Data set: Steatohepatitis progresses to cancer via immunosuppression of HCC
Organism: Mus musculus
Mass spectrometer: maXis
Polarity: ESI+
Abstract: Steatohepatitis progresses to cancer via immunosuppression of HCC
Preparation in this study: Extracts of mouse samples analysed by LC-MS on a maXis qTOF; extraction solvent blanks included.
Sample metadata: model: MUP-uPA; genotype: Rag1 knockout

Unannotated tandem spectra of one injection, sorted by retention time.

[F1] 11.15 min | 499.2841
101.0747 8
140.9942 7
171.0049 6
171.1239 7
199.0191 6
232.0727 6
269.1489 11
413.2307 7
447.2093 7
474.4540 6
496.2930 10
497.2982 10
497.3454 16
499.2887 100

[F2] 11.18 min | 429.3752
120.0798 18
121.0707 7
165.0924 100
166.0864 38
175.1050 6
202.0011 6
205.1213 8
217.0861 7
258.1612 6
327.1490 5
369.3694 5
392.1879 6
427.2700 9
427.3583 6

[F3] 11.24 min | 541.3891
121.0698 5
163.0727 5
206.0974 5
330.2487 6
373.2964 20
373.7921 15
374.2997 13
423.1318 5
525.3820 5
538.4058 11
539.3275 5
539.3647 7
539.4072 10
541.3833 100

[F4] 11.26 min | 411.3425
117.0738 5
129.9281 6
131.0862 4
135.1182 5
180.1143 4
186.1407 4
213.9008 7
329.2494 5
336.3276 4
395.3419 5
396.1093 4
403.3276 5
409.3155 5
411.3438 100

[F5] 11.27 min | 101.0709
98.0082 100
101.0697 96

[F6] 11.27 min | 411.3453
81.0661 4
97.0659 5
212.0591 4
226.1678 5
253.1676 4
258.1727 4
273.2233 4
324.7008 4
368.3207 10
370.1725 4
401.2464 5
408.3213 6
409.3340 11
411.3416 100

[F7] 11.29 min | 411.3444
109.0991 7
156.9563 7
171.9499 8
183.0404 7
213.1594 5
264.1691 7
264.2404 5
270.0889 7
303.1556 4
364.2790 7
389.2807 5
397.3458 4
409.3298 21
411.3436 100

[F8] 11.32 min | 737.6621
154.1312 3
184.0760 5
294.1092 2
339.2904 3
367.3207 52
368.3210 11
369.3289 3
391.3232 4
393.3358 100
394.3391 29
395.3449 4
601.4078 3
734.6641 3
735.4955 6

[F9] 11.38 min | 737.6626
184.0758 1
367.3190 40
368.3226 7
369.3192 1
393.2545 2
393.3353 100
394.3404 23
395.3424 3
734.5444 1
735.5175 2

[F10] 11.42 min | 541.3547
95.0860 4
198.0932 3
203.1120 3
251.2032 5
318.2926 4
326.2878 3
414.3280 3
477.4973 3
487.3914 3
538.3209 10
539.3232 4
539.3772 22
539.4218 7
541.3536 100

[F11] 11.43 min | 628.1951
223.0655 49
224.0637 21
225.0438 56
285.0132 35
297.0867 16
299.0617 57
355.0703 68
356.0714 17
357.0722 18
359.0281 24
371.1021 100
372.1023 30
373.1011 19
445.1181 22

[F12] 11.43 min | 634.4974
81.0698 18
119.0907 19
137.1320 26
173.1367 24
187.1504 20
227.0372 20
301.0569 17
305.2537 19
358.0666 21
373.0976 28
631.4512 100
632.4019 37
632.4487 24
634.5026 71
